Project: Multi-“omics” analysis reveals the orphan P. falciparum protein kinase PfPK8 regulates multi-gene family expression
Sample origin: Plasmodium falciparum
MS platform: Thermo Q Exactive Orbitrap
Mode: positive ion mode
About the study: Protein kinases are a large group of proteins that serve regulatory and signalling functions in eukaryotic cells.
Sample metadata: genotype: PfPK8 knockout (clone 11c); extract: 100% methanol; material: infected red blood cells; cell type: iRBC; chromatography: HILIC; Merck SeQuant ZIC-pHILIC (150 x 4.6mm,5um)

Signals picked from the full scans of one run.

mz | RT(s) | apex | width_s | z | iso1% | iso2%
307.213 | 1002 | 1.0e5 | 27 | - | - | -
276.155 | 1003 | 9.8e5 | 23 | - | - | -
391.181 | 1003 | 1.5e5 | 20 | - | - | -
142.948 | 1003 | 1.5e5 | 45 | - | - | -
260.168 | 1003 | 1.3e5 | 30 | - | - | -
248.124 | 1003 | 1.0e5 | 17 | - | - | -
290.098 | 1004 | 1.4e5 | 18 | - | - | -
306.093 | 1004 | 1.2e5 | 14 | - | - | -
340.303 | 1005 | 4.3e5 | 19 | - | - | -
320.109 | 1005 | 1.3e5 | 13 | - | - | -
340.204 | 1005 | 2.6e5 | 25 | - | - | -
277.159 | 1005 | 1.4e5 | 24 | - | - | -
362.063 | 1008 | 1.9e5 | 11 | - | - | -
449.077 | 1009 | 2.1e5 | 11 | - | - | -
203.007 | 1009 | 1.2e5 | 54 | - | - | -
746.099 | 1010 | 2.0e5 | 13 | - | - | -
120.966 | 1010 | 1.3e5 | 5 | - | - | -
600.225 | 1011 | 1.9e5 | 15 | 1 | 14 | -
232.140 | 1012 | 1.3e5 | 16 | - | - | -
290.146 | 1013 | 1.7e5 | 10 | - | - | -
346.124 | 1013 | 1.1e5 | 11 | - | - | -
205.068 | 1014 | 2.3e5 | 60 | - | - | -
259.093 | 1014 | 1.3e5 | 10 | - | - | -
474.183 | 1014 | 1.2e5 | 11 | - | - | -
226.144 | 1014 | 1.1e5 | 65 | - | - | -
383.116 | 1015 | 6.5e5 | 12 | - | - | -
285.069 | 1015 | 4.0e5 | 14 | - | - | -
529.190 | 1016 | 1.8e5 | 13 | - | - | -
186.136 | 1016 | 1.1e5 | 19 | - | - | -
283.019 | 1017 | 3.0e5 | 13 | - | - | -
340.225 | 1017 | 3.0e5 | 11 | - | - | -
100.112 | 1017 | 2.6e5 | 5 | - | - | -
340.805 | 1017 | 1.9e5 | 46 | - | - | -
453.411 | 1017 | 1.7e5 | 36 | - | - | -
219.027 | 1018 | 3.1e5 | 14 | - | - | -
244.079 | 1018 | 1.0e5 | 8 | - | - | -
528.187 | 1020 | 6.2e5 | 15 | - | - | -
264.091 | 1020 | 2.3e5 | 20 | - | - | -
298.096 | 1020 | 1.2e5 | 14 | - | - | -
271.054 | 1021 | 6.6e5 | 12 | 1 | 10 | -
352.701 | 1021 | 1.3e5 | 11 | 2 | 38 | -
213.160 | 1022 | 1.3e5 | 281 | - | - | -
340.191 | 1023 | 1.3e5 | 16 | - | - | -
190.107 | 1023 | 1.2e5 | 82 | - | - | -
213.178 | 1023 | 1.1e5 | 25 | - | - | -
245.077 | 1024 | 2.3e5 | 11 | - | - | -
287.027 | 1024 | 2.2e5 | 12 | - | - | -
212.074 | 1024 | 1.1e5 | 12 | - | - | -
100.112 | 1025 | 2.4e5 | 9 | - | - | -
395.123 | 1025 | 2.0e5 | 12 | - | - | -
120.966 | 1025 | 1.4e5 | 5 | - | - | -
616.174 | 1028 | 2.6e5 | 31 | - | - | -
340.326 | 1028 | 1.2e5 | 21 | 2 | 28 | -
377.166 | 1028 | 1.0e5 | 10 | - | - | -
635.140 | 1029 | 8.8e5 | 13 | 1 | 25 | 14
733.107 | 1029 | 3.8e5 | 15 | 1 | 33 | 27
247.140 | 1029 | 2.1e5 | 11 | - | - | -
484.116 | 1029 | 1.3e5 | 7 | - | - | -
318.068 | 1029 | 1.1e5 | 14 | 2 | 22 | -
340.314 | 1030 | 2.2e5 | 8 | - | - | -
831.076 | 1030 | 2.1e5 | 11 | 1 | 32 | -
651.113 | 1030 | 1.7e5 | 13 | 1 | 20 | -
389.254 | 1030 | 1.2e5 | 23 | - | - | -
749.078 | 1030 | 1.1e5 | 8 | - | - | -
599.400 | 1031 | 1.7e5 | 221 | - | - | -
235.173 | 1031 | 1.6e5 | 94 | - | - | -
190.972 | 1031 | 1.1e5 | 13 | - | - | -
168.990 | 1032 | 1.7e5 | 13 | - | - | -
755.088 | 1032 | 1.0e5 | 15 | - | - | -
340.203 | 1035 | 2.4e5 | 7 | - | - | -
556.138 | 1035 | 1.2e5 | 10 | - | - | -
142.948 | 1037 | 1.2e5 | 13 | - | - | -
217.068 | 1038 | 1.7e5 | 17 | - | - | -
100.112 | 1039 | 2.4e5 | 18 | - | - | -
287.147 | 1039 | 1.1e5 | 14 | - | - | -
115.123 | 1040 | 1.1e5 | 40 | - | - | -
202.997 | 1048 | 1.1e5 | 55 | - | - | -
212.112 | 1048 | 7.7e5 | 200 | 1 | 8 | -
340.315 | 1048 | 1.7e5 | 13 | - | - | -
198.097 | 1048 | 1.7e5 | 12 | - | - | -
116.011 | 1048 | 1.3e5 | 10 | - | - | -
248.022 | 1049 | 2.2e5 | 8 | - | - | -
200.113 | 1049 | 1.1e5 | 23 | - | - | -
235.950 | 1049 | 1.1e5 | 11 | - | - | -
310.009 | 1050 | 2.9e5 | 11 | - | - | -
137.983 | 1050 | 2.8e5 | 16 | - | - | -
252.977 | 1050 | 2.0e5 | 14 | - | - | -
257.932 | 1050 | 1.1e5 | 16 | - | - | -
133.028 | 1052 | 3.4e5 | 12 | - | - | -
142.939 | 1052 | 2.5e5 | 56 | - | - | -
356.756 | 1052 | 1.2e5 | 31 | - | - | -
347.229 | 1060 | 4.9e5 | 13 | 1 | 20 | -
158.154 | 1060 | 1.6e5 | 313 | - | - | -
193.034 | 1060 | 1.5e5 | 13 | - | - | -
175.024 | 1060 | 1.2e5 | 8 | - | - | -
356.076 | 1062 | 1.1e6 | 12 | 1 | 15 | 5
215.016 | 1062 | 1.0e6 | 13 | 1 | 8 | -
230.990 | 1062 | 3.1e5 | 11 | - | - | -
378.058 | 1063 | 3.1e5 | 11 | - | - | -
279.686 | 1063 | 1.9e5 | 21 | - | - | -
229.155 | 1063 | 1.4e5 | 342 | - | - | -
307.213 | 1063 | 1.1e5 | 20 | - | - | -
340.327 | 1063 | 1.1e5 | 11 | - | - | -
340.225 | 1064 | 3.0e5 | 39 | - | - | -
340.203 | 1066 | 2.7e5 | 13 | 2 | 37 | -
607.087 | 1066 | 1.3e5 | 12 | 1 | 37 | -
276.196 | 1068 | 1.7e5 | 304 | - | - | -
444.031 | 1068 | 1.2e5 | 16 | - | - | -
606.084 | 1069 | 6.0e5 | 13 | - | - | -
205.118 | 1069 | 5.3e5 | 11 | - | - | -
453.276 | 1069 | 1.7e5 | 15 | - | - | -
319.161 | 1070 | 2.1e5 | 15 | - | - | -
100.112 | 1072 | 4.3e5 | 35 | - | - | -
340.315 | 1072 | 3.0e5 | 9 | 2 | 43 | -
340.717 | 1072 | 2.0e5 | 16 | - | - | -
628.065 | 1072 | 1.5e5 | 14 | - | - | -
476.209 | 1073 | 1.4e5 | 12 | - | - | -
340.191 | 1073 | 1.1e5 | 21 | - | - | -
306.093 | 1075 | 2.6e5 | 12 | - | - | -
464.081 | 1077 | 5.4e5 | 16 | 1 | 20 | -
340.224 | 1079 | 3.4e5 | 11 | 2 | 30 | -
262.140 | 1083 | 3.1e5 | 11 | - | - | -
1054.342 | 1083 | 1.2e5 | 14 | 1 | 49 | -
340.327 | 1083 | 1.1e5 | 34 | - | - | -
242.642 | 1084 | 1.0e6 | 16 | 2 | 24 | -
279.158 | 1085 | 4.9e5 | 137 | 1 | 15 | -
120.966 | 1085 | 1.6e5 | 7 | - | - | -
198.097 | 1085 | 1.1e5 | 7 | - | - | -
340.316 | 1086 | 2.2e5 | 10 | - | - | -
340.224 | 1087 | 3.0e5 | 6 | - | - | -
446.085 | 1087 | 1.7e5 | 12 | - | - | -
340.215 | 1090 | 4.8e5 | 8 | 2 | 40 | -
466.113 | 1090 | 1.7e5 | 13 | - | - | -
453.276 | 1090 | 1.5e5 | 17 | - | - | -
348.757 | 1090 | 1.3e5 | 34 | - | - | -
304.161 | 1091 | 1.0e6 | 12 | 1 | 13 | -
337.172 | 1092 | 1.6e5 | 27 | - | - | -
276.156 | 1093 | 4.6e5 | 11 | 1 | 14 | -
340.304 | 1098 | 3.9e5 | 13 | 2 | 42 | -
392.130 | 1098 | 1.6e5 | 14 | - | - | -
340.726 | 1098 | 1.1e5 | 11 | - | - | -
340.020 | 1101 | 2.3e5 | 11 | 1 | 8 | -
453.412 | 1101 | 1.4e5 | 13 | - | - | -
120.966 | 1101 | 1.3e5 | 6 | - | - | -
344.975 | 1101 | 1.1e5 | 11 | - | - | -
506.174 | 1102 | 1.1e5 | 13 | - | - | -
340.225 | 1105 | 3.6e5 | 15 | - | - | -
340.216 | 1109 | 5.0e5 | 9 | - | - | -
340.314 | 1109 | 2.4e5 | 9 | 2 | 42 | -
453.277 | 1109 | 1.7e5 | 10 | - | - | -
235.689 | 1116 | 1.3e5 | 5 | - | - | -
340.303 | 1120 | 4.5e5 | 6 | 2 | 42 | -
340.225 | 1120 | 2.9e5 | 6 | - | - | -
340.203 | 1120 | 2.2e5 | 10 | - | - | -
453.410 | 1120 | 1.6e5 | 10 | - | - | -
188.116 | 1126 | 5.2e5 | 14 | - | - | -
375.223 | 1127 | 2.8e5 | 10 | 1 | 21 | -
321.701 | 1129 | 2.3e5 | 27 | - | - | -
100.112 | 1134 | 6.2e5 | 101 | - | - | -
340.315 | 1134 | 2.2e5 | 14 | 2 | 42 | -
302.565 | 1134 | 1.4e5 | 4 | - | - | -
340.215 | 1135 | 4.5e5 | 8 | - | - | -
453.276 | 1135 | 1.5e5 | 15 | - | - | -
340.328 | 1136 | 1.0e5 | 11 | - | - | -
340.304 | 1138 | 3.8e5 | 14 | 2 | 40 | -
453.412 | 1138 | 1.5e5 | 5 | - | - | -
340.203 | 1138 | 1.4e5 | 17 | - | - | -
340.225 | 1139 | 2.7e5 | 15 | - | - | -
412.304 | 1140 | 1.2e5 | 32 | - | - | -
340.294 | 1154 | 3.1e5 | 18 | 2 | 37 | -
244.174 | 1156 | 1.1e5 | 63 | - | - | -
340.716 | 1161 | 2.1e5 | 26 | - | - | -
340.316 | 1161 | 2.0e5 | 13 | - | - | -
340.302 | 1162 | 2.6e5 | 7 | 2 | 43 | -
453.410 | 1162 | 1.1e5 | 7 | - | - | -
234.077 | 1165 | 1.3e5 | 212 | - | - | -
340.315 | 1168 | 2.2e5 | 15 | 2 | 42 | -
322.077 | 1170 | 2.0e5 | 11 | - | - | -
120.966 | 1170 | 1.3e5 | 11 | - | - | -
340.328 | 1171 | 1.1e5 | 25 | - | - | -
223.097 | 1174 | 3.3e5 | 357 | - | - | -
206.152 | 1175 | 6.3e5 | 19 | - | - | -
142.948 | 1175 | 1.7e5 | 186 | - | - | -
104.119 | 1176 | 1.3e5 | 12 | - | - | -
203.007 | 1177 | 1.3e5 | 255 | - | - | -
104.116 | 1178 | 3.2e5 | 18 | - | - | -
307.213 | 1178 | 1.6e5 | 5 | 2 | 33 | -
233.042 | 1178 | 1.2e5 | 54 | - | - | -
205.068 | 1179 | 2.8e5 | 228 | - | - | -
105.104 | 1179 | 1.4e5 | 15 | - | - | -
340.304 | 1180 | 3.2e5 | 6 | 2 | 43 | -
206.654 | 1180 | 1.7e5 | 12 | - | - | -
302.565 | 1182 | 1.1e5 | 15 | - | - | -
104.099 | 1183 | 7.5e5 | 8 | - | - | -
104.113 | 1183 | 5.3e5 | 4 | - | - | -
104.119 | 1183 | 2.3e5 | 6 | - | - | -
104.134 | 1184 | 1.2e5 | 19 | - | - | -
340.205 | 1187 | 2.2e5 | 8 | 2 | 43 | -
104.095 | 1187 | 1.1e5 | 3 | - | - | -
348.757 | 1190 | 1.1e5 | 48 | - | - | -
104.100 | 1194 | 2.6e5 | 13 | - | - | -
340.328 | 1194 | 1.0e5 | 9 | - | - | -
340.224 | 1195 | 2.8e5 | 11 | - | - | -
340.315 | 1198 | 1.9e5 | 10 | - | - | -
265.082 | 1202 | 1.1e5 | 11 | - | - | -
144.048 | 1204 | 1.7e5 | 32 | - | - | -
122.071 | 1209 | 5.1e5 | 34 | 1 | 10 | -
340.304 | 1209 | 3.8e5 | 7 | - | - | -
340.225 | 1209 | 3.6e5 | 21 | - | - | -
244.154 | 1209 | 2.5e5 | 378 | - | - | -
453.412 | 1209 | 1.3e5 | 15 | - | - | -
340.192 | 1210 | 1.1e5 | 5 | - | - | -
277.731 | 1210 | 1.0e5 | 39 | - | - | -
339.754 | 1211 | 1.1e5 | 8 | - | - | -
128.953 | 1212 | 1.2e5 | 71 | - | - | -
340.216 | 1213 | 4.5e5 | 16 | 2 | 43 | -
235.689 | 1213 | 1.1e5 | 26 | - | - | -
340.315 | 1214 | 2.0e5 | 14 | - | - | -
294.206 | 1214 | 1.1e5 | 47 | - | - | -
340.805 | 1216 | 1.6e5 | 4 | - | - | -
340.192 | 1216 | 1.2e5 | 49 | - | - | -
217.068 | 1219 | 3.7e5 | 226 | - | - | -
351.250 | 1219 | 1.3e5 | 23 | 3 | 35 | -
340.328 | 1219 | 1.2e5 | 17 | 2 | 57 | -
186.136 | 1219 | 1.2e5 | 53 | - | - | -
100.076 | 1220 | 8.1e5 | 18 | - | - | -
340.815 | 1220 | 1.2e5 | 13 | - | - | -
221.175 | 1221 | 1.0e5 | 7 | - | - | -
340.225 | 1228 | 3.1e5 | 25 | - | - | -
355.223 | 1230 | 1.2e5 | 20 | - | - | -
150.027 | 1230 | 1.1e5 | 33 | - | - | -
166.050 | 1231 | 4.7e5 | 397 | - | - | -
340.304 | 1231 | 3.6e5 | 18 | 2 | 43 | -
134.118 | 1231 | 1.8e5 | 15 | - | - | -
356.757 | 1231 | 1.1e5 | 87 | - | - | -
340.315 | 1236 | 1.7e5 | 9 | - | - | -
307.213 | 1237 | 1.4e5 | 65 | - | - | -
235.173 | 1237 | 1.3e5 | 61 | - | - | -
348.756 | 1238 | 1.1e5 | 39 | - | - | -
340.203 | 1242 | 2.4e5 | 4 | - | - | -
130.966 | 1248 | 1.5e5 | 6 | - | - | -
105.029 | 1248 | 1.1e5 | 4 | - | - | -
120.966 | 1248 | 1.1e5 | 5 | - | - | -
302.565 | 1255 | 1.4e5 | 5 | - | - | -
340.225 | 1258 | 2.8e5 | 8 | - | - | -
120.966 | 1258 | 1.4e5 | 7 | - | - | -
105.029 | 1258 | 1.3e5 | 8 | - | - | -
273.145 | 1258 | 1.0e5 | 30 | - | - | -
370.253 | 1259 | 1.5e5 | 14 | - | - | -
340.216 | 1261 | 4.1e5 | 6 | 2 | 44 | -
453.277 | 1261 | 1.4e5 | 8 | - | - | -
369.249 | 1263 | 7.0e5 | 14 | - | - | -
185.129 | 1263 | 3.6e5 | 13 | 2 | 20 | -
100.112 | 1263 | 1.5e5 | 18 | - | - | -
179.128 | 1269 | 1.1e6 | 13 | 2 | 20 | -
331.148 | 1271 | 2.0e5 | 26 | 1 | 22 | -
310.169 | 1272 | 2.4e5 | 30 | - | - | -
175.144 | 1273 | 7.9e5 | 13 | 1 | 10 | -
257.933 | 1275 | 1.7e5 | 13 | - | - | -
298.187 | 1289 | 1.5e5 | 17 | 1 | 21 | -
340.303 | 1295 | 3.4e5 | 12 | 2 | 43 | -
246.181 | 1314 | 9.6e5 | 11 | 1 | 12 | -
340.303 | 1317 | 1.9e5 | 5 | - | - | -
340.204 | 1317 | 1.0e5 | 3 | - | - | -
123.040 | 1318 | 4.0e5 | 245 | - | - | -
155.079 | 1318 | 1.9e5 | 13 | - | - | -
146.165 | 1318 | 1.6e5 | 157 | - | - | -
115.087 | 1321 | 2.8e5 | 14 | - | - | -
134.100 | 1321 | 1.7e5 | 12 | - | - | -
252.163 | 1324 | 3.8e5 | 11 | 2 | 28 | -
340.225 | 1324 | 1.5e5 | 26 | 2 | 35 | -
161.128 | 1328 | 2.9e5 | 13 | 1 | 8 | -
340.304 | 1332 | 1.7e5 | 18 | 2 | 42 | -
189.135 | 1340 | 2.0e5 | 13 | - | - | -
97.991 | 1345 | 1.4e5 | 177 | - | - | -
122.006 | 1345 | 1.0e5 | 150 | - | - | -
141.051 | 1346 | 1.1e5 | 95 | - | - | -
255.097 | 1350 | 1.9e5 | 22 | 1 | 16 | -
209.075 | 1354 | 1.8e5 | 25 | - | - | -
147.122 | 1357 | 4.0e5 | 10 | - | - | -
147.066 | 1358 | 1.4e5 | 11 | - | - | -
340.303 | 1358 | 1.2e5 | 22 | - | - | -
185.069 | 1359 | 4.4e5 | 17 | - | - | -
391.185 | 1359 | 2.3e5 | 13 | 1 | 17 | -
358.200 | 1359 | 1.2e5 | 19 | - | - | -
315.187 | 1360 | 4.0e5 | 13 | 1 | 31 | 20
129.102 | 1360 | 2.8e5 | 13 | 1 | 11 | -
461.293 | 1360 | 2.0e5 | 9 | 1 | 30 | 21
477.271 | 1360 | 1.7e5 | 10 | - | - | -
191.102 | 1361 | 2.9e5 | 13 | - | - | -
148.110 | 1361 | 2.3e5 | 13 | - | - | -
315.201 | 1362 | 3.7e5 | 12 | 1 | 14 | -
331.164 | 1362 | 1.8e5 | 13 | - | - | -
337.168 | 1362 | 1.5e5 | 16 | - | - | -
147.103 | 1363 | 3.9e5 | 18 | 1 | 9 | -
210.109 | 1363 | 3.0e5 | 23 | - | - | -
413.166 | 1363 | 1.4e5 | 16 | 1 | 24 | -
226.086 | 1363 | 1.2e5 | 23 | - | - | -
483.275 | 1363 | 1.1e5 | 11 | 1 | 45 | 18
191.077 | 1364 | 2.4e5 | 24 | - | - | -
147.132 | 1364 | 1.2e5 | 9 | - | - | -
147.100 | 1365 | 6.2e5 | 12 | 1 | 5 | -
147.128 | 1365 | 3.6e5 | 9 | - | - | -
130.075 | 1365 | 1.1e5 | 11 | - | - | -
147.125 | 1372 | 1.2e5 | 4 | - | - | -
205.068 | 1375 | 1.4e5 | 38 | - | - | -
217.068 | 1382 | 2.0e5 | 37 | - | - | -
175.106 | 1413 | 3.9e5 | 6 | - | - | -
175.103 | 1417 | 1.0e6 | 8 | - | - | -
219.083 | 1418 | 1.5e5 | 22 | - | - | -
349.230 | 1420 | 8.4e5 | 13 | 1 | 13 | -
197.101 | 1420 | 6.5e5 | 23 | - | - | -
238.115 | 1420 | 2.6e5 | 23 | 1 | 19 | -
371.215 | 1420 | 2.2e5 | 13 | - | - | -
213.075 | 1420 | 1.4e5 | 19 | - | - | -
254.092 | 1420 | 1.1e5 | 19 | - | - | -
219.109 | 1422 | 2.1e5 | 16 | - | - | -
175.179 | 1422 | 1.3e5 | 10 | - | - | -
175.113 | 1423 | 6.5e5 | 12 | - | - | -
176.116 | 1423 | 4.5e5 | 20 | - | - | -
158.091 | 1423 | 1.1e5 | 19 | - | - | -
175.136 | 1424 | 6.5e5 | 16 | 1 | 6 | -
175.090 | 1424 | 1.4e5 | 7 | - | - | -
175.106 | 1425 | 5.9e5 | 10 | - | - | -
175.139 | 1425 | 5.8e5 | 7 | 1 | 7 | -
175.098 | 1427 | 3.0e5 | 19 | - | - | -
141.051 | 1497 | 1.5e5 | 122 | - | - | -
239.139 | 1539 | 1.5e5 | 165 | - | - | -
186.944 | 1551 | 1.7e5 | 10 | - | - | -
217.068 | 1552 | 2.4e5 | 118 | 1 | 8 | -
205.068 | 1552 | 2.2e5 | 23 | - | - | -
292.908 | 1552 | 1.3e5 | 10 | 1 | 17 | 15
234.887 | 1568 | 1.5e5 | 9 | - | - | -
1032.754 | 1568 | 1.2e5 | 12 | - | - | -
307.896 | 1569 | 2.5e5 | 16 | - | - | -
453.892 | 1569 | 1.9e5 | 15 | - | - | -
1094.749 | 1569 | 1.6e5 | 15 | - | - | -
568.873 | 1569 | 1.4e5 | 4 | - | - | -
382.905 | 1569 | 1.3e5 | 14 | - | - | -
553.814 | 1569 | 1.1e5 | 8 | - | - | -
770.313 | 1569 | 1.1e5 | 13 | - | - | -
687.800 | 1569 | 1.1e5 | 4 | - | - | -
506.874 | 1570 | 6.9e5 | 14 | - | - | -
1052.759 | 1570 | 4.2e5 | 14 | 1 | 18 | -
433.883 | 1570 | 3.6e5 | 13 | - | - | -
422.891 | 1570 | 3.2e5 | 14 | - | - | -
497.855 | 1570 | 2.5e5 | 15 | - | - | -
1010.767 | 1570 | 2.4e5 | 18 | 1 | 35 | -
128.972 | 1570 | 2.1e5 | 3 | - | - | -
801.313 | 1570 | 2.1e5 | 10 | 2 | 128 | -
549.367 | 1570 | 1.7e5 | 12 | - | - | -
550.836 | 1570 | 1.6e5 | 11 | - | - | -
128.993 | 1570 | 1.4e5 | 13 | - | - | -
128.917 | 1570 | 1.3e5 | 18 | - | - | -
739.813 | 1570 | 1.2e5 | 13 | - | - | -
728.322 | 1570 | 1.1e5 | 9 | 2 | 85 | -
168.922 | 1570 | 1.1e5 | 15 | - | - | -
442.901 | 1571 | 1.1e6 | 16 | 1 | 7 | -
862.812 | 1571 | 6.1e5 | 14 | - | - | -
946.795 | 1571 | 5.6e5 | 12 | - | - | -
727.820 | 1571 | 4.9e5 | 14 | 1 | 20 | -
636.792 | 1571 | 3.7e5 | 14 | - | - | -
1136.741 | 1571 | 3.7e5 | 10 | - | - | -
915.794 | 1571 | 2.7e5 | 14 | - | - | -
665.820 | 1571 | 2.2e5 | 12 | - | - | -
1220.724 | 1571 | 1.9e5 | 11 | - | - | -
885.296 | 1571 | 1.9e5 | 13 | - | - | -
999.774 | 1571 | 1.8e5 | 7 | - | - | -
314.903 | 1571 | 1.6e5 | 13 | - | - | -
843.304 | 1571 | 1.4e5 | 13 | 2 | 85 | -
644.340 | 1571 | 1.2e5 | 11 | - | - | -
1116.736 | 1571 | 1.1e5 | 10 | - | - | -
486.837 | 1572 | 1.0e6 | 13 | 1 | 7 | 8
663.847 | 1572 | 7.2e5 | 13 | 1 | 17 | -
530.828 | 1572 | 6.6e5 | 13 | - | - | -
559.856 | 1572 | 5.2e5 | 16 | - | - | -
906.776 | 1572 | 4.6e5 | 12 | 1 | 17 | -
612.835 | 1572 | 4.0e5 | 12 | - | - | -
926.785 | 1572 | 3.8e5 | 16 | - | - | -
592.799 | 1572 | 3.5e5 | 16 | - | - | -
895.786 | 1572 | 3.1e5 | 16 | 1 | 11 | -
623.828 | 1572 | 2.6e5 | 12 | - | - | -
937.777 | 1572 | 2.6e5 | 17 | - | - | -
675.340 | 1572 | 2.2e5 | 13 | - | - | -
864.786 | 1572 | 2.2e5 | 12 | - | - | -
1063.748 | 1572 | 2.2e5 | 9 | - | - | -
782.773 | 1572 | 2.0e5 | 11 | - | - | -
633.349 | 1572 | 1.9e5 | 15 | - | - | -
519.836 | 1572 | 1.8e5 | 8 | - | - | -
686.331 | 1572 | 1.8e5 | 6 | 2 | 57 | -
928.757 | 1572 | 1.7e5 | 9 | - | - | -
804.755 | 1572 | 1.6e5 | 8 | - | - | -
707.811 | 1572 | 1.5e5 | 9 | - | - | -
602.349 | 1572 | 1.4e5 | 8 | - | - | -
812.303 | 1572 | 1.2e5 | 14 | - | - | -
791.792 | 1572 | 1.2e5 | 7 | - | - | -
874.304 | 1572 | 1.1e5 | 6 | 2 | 73 | -
875.776 | 1572 | 1.1e5 | 10 | - | - | -
603.819 | 1572 | 1.1e5 | 5 | - | - | -
508.846 | 1573 | 1.0e6 | 14 | - | - | -
